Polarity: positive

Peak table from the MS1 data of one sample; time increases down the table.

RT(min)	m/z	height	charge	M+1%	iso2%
1.36	139.005	7.1e1	-	-	-
1.36	141.961	2.4e1	-	-	-
1.36	383.055	1.9e1	-	-	-
1.36	408.991	1.7e1	-	-	-
1.38	157.016	4.6e1	-	-	-
1.38	438.959	3.3e1	-	-	-
1.38	407.973	1.9e1	-	-	-
1.39	111.011	2.4e1	-	-	-
1.40	191.022	2.1e1	-	-	-
1.40	138.057	1.6e1	-	-	-
1.40	263.005	3.8e1	-	-	-
1.42	104.058	3.4e1	-	-	-
1.42	433.935	1.6e1	-	-	-
1.43	419.939	4.4e1	-	-	-
1.43	269.960	3.6e1	-	-	-
1.43	431.942	2.2e1	-	-	-
1.44	113.970	1.8e1	-	-	-
1.45	420.953	3.1e1	-	-	-
1.45	141.961	2.7e1	-	-	-
1.45	145.012	1.9e1	-	-	-
1.45	158.963	1.8e1	-	-	-
1.45	308.081	1.8e1	-	-	-
1.45	454.936	1.4e1	-	-	-
1.48	123.007	1.5e1	-	-	-
1.49	222.052	4.3e1	-	-	-
1.49	141.020	4.2e1	-	-	-
1.49	420.974	3.3e1	-	-	-
1.49	185.004	2.1e1	-	-	-
1.49	431.016	1.8e1	-	-	-
1.50	113.029	6.5e1	-	-	-
1.50	449.947	6.1e1	-	-	-
1.50	125.026	5.6e1	-	-	-
1.50	143.036	4.9e1	-	-	-
1.51	407.005	5.3e1	-	-	-
1.51	321.985	2.3e1	-	-	-
1.51	147.031	4.7e1	-	-	-
1.51	589.026	3.2e1	-	-	-
1.51	338.169	2.4e1	-	-	-
1.51	435.956	2.3e1	-	-	-
1.51	193.033	1.6e1	-	-	-
1.52	215.007	4.6e1	-	-	-
1.52	248.025	3.6e1	-	-	-
1.52	187.106	3.4e1	-	-	-
1.52	287.964	2.8e1	-	-	-
1.53	673.134	7.8e1	-	-	-
1.53	406.125	4.8e1	-	-	-
1.53	338.068	4.8e1	-	-	-
1.53	293.563	1.6e1	-	-	-
1.54	263.953	2.6e1	-	-	-
1.56	229.149	7.7e1	-	-	-
1.59	130.051	8.2e1	-	-	-
1.60	148.057	2.3e1	-	-	-
1.60	188.091	1.7e1	-	-	-
1.60	153.044	1.6e1	-	-	-
1.62	158.964	2.7e1	-	-	-
1.62	127.044	1.9e1	-	-	-
1.64	228.965	5.0e1	-	-	-
1.67	170.077	2.1e1	-	-	-
1.72	141.962	6.2e1	-	-	-
1.73	643.115	2.2e1	-	-	-
1.73	124.049	3.0e1	-	-	-
1.73	130.972	2.7e1	-	-	-
1.74	127.042	2.7e1	-	-	-
1.78	121.067	3.1e1	-	-	-
1.78	348.058	2.4e1	-	-	-
1.78	124.053	3.9e1	-	-	-
1.80	556.100	2.7e1	-	-	-
1.81	696.025	5.8e1	-	-	-
1.81	538.091	5.0e1	-	-	-
1.81	390.996	1.5e1	-	-	-
1.82	158.963	3.7e1	-	-	-
1.82	148.060	2.0e1	-	-	-
1.84	113.036	8.0e1	-	-	-
1.85	524.156	3.2e1	-	-	-
1.86	119.054	3.7e1	-	-	-
1.86	261.001	3.5e1	-	-	-
1.87	145.017	2.7e1	-	-	-
1.88	666.016	5.8e1	-	-	-
1.88	407.978	3.9e1	-	-	-
1.88	360.990	2.2e1	-	-	-
1.89	355.053	7.0e1	-	-	-
1.89	538.081	4.8e1	-	-	-
1.89	289.964	4.3e1	-	-	-
1.89	213.974	3.0e1	-	-	-
1.89	308.561	2.7e1	-	-	-
1.89	219.130	4.3e1	-	-	-
1.89	188.994	1.8e1	-	-	-
1.90	241.148	6.5e1	-	-	-
1.90	113.968	3.2e1	-	-	-
1.90	159.024	2.6e1	-	-	-
1.90	316.064	2.2e1	-	-	-
1.91	205.028	6.5e1	-	-	-
1.91	247.123	4.9e1	-	-	-
1.92	170.041	5.7e1	-	-	-
1.92	260.150	3.6e1	-	-	-
1.92	142.051	2.0e1	-	-	-
1.95	349.048	6.1e1	-	-	-
1.95	133.107	4.7e1	-	-	-
1.95	274.131	1.7e1	-	-	-
1.97	121.070	3.2e1	-	-	-
1.98	241.145	4.9e1	-	-	-
1.99	916.229	1.4e1	-	-	-
2.00	113.966	3.7e1	-	-	-
2.00	158.000	1.8e1	-	-	-
2.02	780.243	4.6e1	-	-	-
2.03	116.075	3.9e1	-	-	-
2.03	474.181	1.6e1	-	-	-
2.04	193.126	2.2e1	-	-	-
2.04	370.158	2.2e1	-	-	-
2.05	133.107	8.2e1	-	-	-
2.07	253.116	1.7e1	-	-	-
2.08	130.971	3.8e1	-	-	-
2.09	130.967	3.4e1	-	-	-
2.09	326.167	2.1e1	-	-	-
2.10	261.136	5.3e1	-	-	-
2.11	184.059	5.6e1	-	-	-
2.12	246.136	3.8e1	-	-	-
2.12	171.032	2.2e1	-	-	-
2.13	113.966	4.3e1	-	-	-
2.15	306.031	3.4e1	-	-	-
2.15	464.050	2.8e1	-	-	-
2.15	158.004	2.5e1	-	-	-
2.15	333.167	1.8e1	-	-	-
2.16	422.083	3.0e1	-	-	-
2.16	123.048	2.0e1	-	-	-
2.17	478.078	5.0e1	1	27	-
2.19	130.971	3.3e1	-	-	-
2.20	569.104	1.8e1	-	-	-
2.21	420.085	2.3e1	-	-	-
2.22	158.961	7.1e1	-	-	-
2.22	141.961	4.8e1	-	-	-
2.22	102.019	1.5e1	-	-	-
2.24	269.100	3.7e1	-	-	-
2.25	158.000	2.4e1	-	-	-
2.26	296.116	4.0e1	-	-	-
2.26	145.052	1.5e1	-	-	-
2.26	277.076	1.5e1	-	-	-
2.27	358.190	3.6e1	-	-	-
2.27	491.166	2.8e1	-	-	-
2.27	151.095	2.5e1	-	-	-
2.27	335.116	6.4e1	-	-	-
2.27	351.085	5.7e1	-	-	-
2.27	323.056	2.3e1	-	-	-
2.29	128.954	3.7e1	-	-	-
2.30	539.087	2.4e1	-	-	-
2.30	347.173	2.2e1	-	-	-
2.31	130.967	4.5e1	-	-	-
2.31	303.135	2.7e1	-	-	-
2.32	388.198	4.5e1	-	-	-
2.33	189.119	6.4e1	-	-	-
2.34	286.127	3.1e1	-	-	-
2.36	215.132	3.6e1	-	-	-
2.37	374.087	4.9e1	-	-	-
2.37	314.166	3.9e1	-	-	-
2.37	186.957	2.3e1	-	-	-
2.38	243.040	2.3e1	-	-	-
2.40	128.953	3.5e1	-	-	-
2.40	158.007	2.4e1	-	-	-
2.42	121.089	2.6e1	-	-	-
2.43	328.178	4.5e1	-	-	-
2.43	376.155	2.6e1	-	-	-
2.43	130.010	1.7e1	-	-	-
2.44	321.077	4.8e1	-	-	-
2.44	130.966	3.3e1	-	-	-
2.45	128.957	4.4e1	-	-	-
2.51	219.962	7.1e1	-	-	-
2.51	189.956	4.4e1	-	-	-
2.51	171.027	4.2e1	-	-	-
2.51	161.004	1.9e1	-	-	-
2.52	171.023	3.5e1	-	-	-
2.52	376.153	2.3e1	-	-	-
2.52	180.088	1.8e1	-	-	-
2.55	149.060	5.5e1	-	-	-
2.55	131.051	7.1e1	-	-	-
2.55	434.129	4.4e1	-	-	-
2.58	195.120	2.0e1	-	-	-
2.59	379.135	5.1e1	-	-	-
2.59	344.066	5.0e1	-	-	-
2.59	338.087	3.0e1	-	-	-
2.59	395.103	2.6e1	-	-	-
2.59	158.003	2.3e1	-	-	-
2.60	434.138	5.4e1	-	-	-
2.60	128.955	3.9e1	-	-	-
2.60	745.306	3.4e1	-	-	-
2.62	221.073	2.0e1	-	-	-
2.63	317.169	4.0e1	-	-	-
2.64	341.030	1.6e1	-	-	-
2.65	137.028	1.9e1	-	-	-
2.66	195.116	3.7e1	-	-	-
2.66	132.105	2.1e1	-	-	-
2.66	157.134	1.8e1	-	-	-
2.66	171.063	3.1e1	-	-	-
2.67	217.098	4.2e1	-	-	-
2.67	186.951	2.1e1	-	-	-
2.70	158.961	7.8e1	-	-	-
2.71	242.093	7.3e1	-	-	-
2.71	308.075	5.8e1	-	-	-
2.71	455.125	3.4e1	-	-	-
2.72	128.952	4.2e1	-	-	-
2.74	279.122	4.5e1	-	-	-
